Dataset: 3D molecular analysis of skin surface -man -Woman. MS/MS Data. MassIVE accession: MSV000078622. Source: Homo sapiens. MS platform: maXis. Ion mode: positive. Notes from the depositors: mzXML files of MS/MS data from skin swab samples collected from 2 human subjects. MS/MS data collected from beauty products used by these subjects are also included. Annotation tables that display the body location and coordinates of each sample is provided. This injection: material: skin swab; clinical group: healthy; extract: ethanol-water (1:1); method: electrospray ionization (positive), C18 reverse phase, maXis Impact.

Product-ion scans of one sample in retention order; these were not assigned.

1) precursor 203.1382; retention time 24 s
m/z = 112.9855; 113.9566; 130.0485; 131.0582; 132.0489; 132.1011; 136.0723; 144.0971; 147.0627; 153.0896; 157.1358; 163.0168; 167.1131; 167.9117; 169.0587; 171.0597; 179.1497; 182.1108; 184.1577; 186.9936; 187.0617; 193.1369; 194.1231; 203.1416
rel_int = 120; 108; 193; 331; 265; 764; 283; 247; 247; 271; 470; 343; 349; 66; 289; 259; 229; 217; 223; 199; 193; 229; 307; 999

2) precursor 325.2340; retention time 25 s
m/z = 97.0258; 99.9968; 102.0902; 103.0549; 110.8757; 114.0931; 120.0784; 121.0428; 132.0992; 141.8269; 146.1181; 160.1288; 161.1014; 162.1109; 166.0824; 174.0506; 176.1275; 176.1512; 177.1298; 178.0831; 181.0969; 182.0758; 192.0790; 193.0622; 210.9407; 219.1326; 262.1490; 267.1414; 268.1532; 271.0592; 285.2771; 286.2910; 307.1419; 310.1270; 316.9398; 325.2316
rel_int = 145; 226; 378; 145; 194; 159; 431; 141; 169; 169; 155; 169; 138; 148; 561; 148; 999; 138; 395; 198; 191; 138; 191; 169; 187; 173; 145; 162; 145; 173; 279; 159; 184; 226; 155; 512

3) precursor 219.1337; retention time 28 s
m/z = 94.0688; 96.0617; 98.9111; 105.0486; 130.0619; 132.0405; 132.0986; 140.0524; 143.0692; 152.9837; 158.0588; 160.1077; 170.1888; 173.1292; 175.0901; 176.0782; 176.1178; 177.1071; 185.1259; 186.0559; 196.0632; 199.1294; 200.0038; 201.0704; 201.1243; 202.0864; 202.1154; 202.1237; 203.0183; 204.0547; 204.0774; 204.1371; 217.1026; 217.1250; 219.1340
rel_int = 298; 271; 367; 266; 468; 250; 430; 218; 266; 234; 484; 53; 239; 739; 468; 308; 765; 175; 372; 69; 223; 128; 133; 223; 654; 282; 213; 260; 197; 197; 255; 80; 266; 144; 999

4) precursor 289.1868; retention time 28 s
m/z = 113.0744; 114.0756; 116.0696; 124.9429; 126.0912; 132.0764; 132.1017; 137.9617; 140.1042; 142.1233; 146.1181; 170.0642; 175.1174; 185.1530; 205.0595; 209.1264; 212.1217; 216.1553; 226.1564; 228.1474; 228.9718; 229.0893; 229.1556; 243.1712; 246.1941; 255.1343; 256.1291; 271.2035; 272.1597; 272.7001; 273.1604; 273.2189; 274.0921; 275.1054; 287.1234; 289.1829
rel_int = 67; 100; 92; 103; 112; 126; 126; 73; 109; 114; 134; 56; 92; 137; 134; 98; 95; 47; 98; 87; 126; 95; 103; 92; 84; 391; 106; 98; 999; 56; 193; 109; 95; 126; 142; 142

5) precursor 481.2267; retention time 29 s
m/z = 89.9625; 120.0777; 136.0747; 139.0533; 161.0586; 189.1144; 211.1028; 237.0713; 280.1386; 281.1455; 282.8199; 302.0086; 316.1681; 319.1335; 341.2451; 354.0394; 356.1208; 365.0434; 387.2354; 388.2348; 390.1115; 391.1421; 434.0771; 435.1019; 446.3619; 460.1876; 478.7466
rel_int = 542; 999; 351; 404; 584; 383; 446; 202; 617; 425; 351; 181; 531; 191; 414; 414; 383; 383; 393; 383; 319; 234; 351; 266; 287; 106; 542

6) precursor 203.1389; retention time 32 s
m/z = 94.9841; 108.9665; 114.0544; 126.0064; 129.1061; 131.9712; 132.0991; 133.1026; 139.0744; 145.9354; 146.0605; 157.1352; 158.1369; 167.1003; 169.0795; 186.9613; 187.0972; 194.1201; 196.1580; 201.1595; 203.1356
rel_int = 93; 186; 340; 233; 340; 173; 460; 273; 186; 306; 200; 386; 220; 246; 113; 300; 519; 280; 286; 160; 999

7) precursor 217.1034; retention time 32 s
m/z = 98.9567; 116.0718; 116.1040; 132.1016; 132.1176; 136.8745; 140.0384; 151.0624; 157.0861; 159.1497; 170.1240; 174.1006; 176.1127; 181.0622; 194.1368; 199.1045; 199.1323; 201.1215; 202.1629; 206.1269; 208.2152; 215.1417; 217.1021
rel_int = 263; 204; 79; 421; 59; 145; 335; 230; 296; 256; 112; 289; 329; 243; 335; 355; 263; 585; 33; 342; 217; 276; 999

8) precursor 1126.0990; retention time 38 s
m/z = 95.1337; 118.0642; 130.0692; 133.0941; 144.0759; 146.0558; 159.0930; 166.0320; 184.0069; 188.0700; 189.0734; 191.0161; 205.0981; 206.0996; 246.9415; 393.1604; 485.9418; 640.9105; 769.9935; 772.8182; 789.9921; 827.9786; 833.6578; 836.8674; 874.5150; 890.0861; 906.0523; 921.9247; 922.0183; 923.0102; 924.0046; 928.5597; 943.9850; 981.0305; 1028.1039; 1109.6117
rel_int = 136; 99; 131; 102; 115; 131; 227; 120; 104; 657; 232; 139; 999; 337; 112; 91; 152; 99; 110; 80; 83; 99; 112; 80; 115; 80; 75; 77; 377; 160; 75; 75; 102; 131; 77; 83

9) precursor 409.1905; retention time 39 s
m/z = 132.0994; 146.0654; 159.0896; 166.9848; 188.0735; 189.0763; 205.0980; 205.9043; 206.1001; 227.0758; 231.1124; 250.1606; 251.1090; 253.1189; 254.0348; 269.8519; 277.1521; 297.1003; 340.1579; 359.2678; 361.1451; 365.0703; 367.1876; 384.2454; 390.1118; 391.1502; 391.1896; 391.3313; 393.1760
rel_int = 516; 526; 354; 408; 945; 311; 419; 344; 999; 451; 365; 387; 333; 387; 107; 172; 365; 344; 741; 344; 408; 440; 301; 204; 376; 290; 408; 354; 290

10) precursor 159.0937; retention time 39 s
m/z = 97.0554; 130.9900; 132.0813; 140.1068; 141.9530; 149.0949; 157.0857; 159.0898
rel_int = 410; 368; 463; 442; 536; 179; 473; 999

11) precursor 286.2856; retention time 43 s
m/z = 97.1004; 100.9724; 157.0800; 158.9062; 166.9871; 170.0668; 183.1140; 211.1200; 211.1460; 212.1130; 219.0144; 220.2122; 223.0091; 225.2258; 226.2215; 226.9615; 228.1143; 229.0170; 229.1261; 242.9695; 243.2410; 257.2460; 269.1425; 269.1909; 270.2505; 271.0659; 272.1548; 284.1500; 284.2943
rel_int = 520; 458; 427; 312; 489; 603; 448; 416; 520; 541; 395; 385; 375; 114; 312; 489; 541; 354; 552; 375; 572; 510; 999; 427; 520; 395; 166; 510; 333

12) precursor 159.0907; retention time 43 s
m/z = 97.9652; 105.0690; 130.0621; 132.0809; 141.0906; 141.1333; 141.9607; 142.0688; 142.1257; 142.9693; 157.0798; 157.1972
rel_int = 166; 398; 259; 546; 435; 444; 444; 342; 305; 194; 999; 65
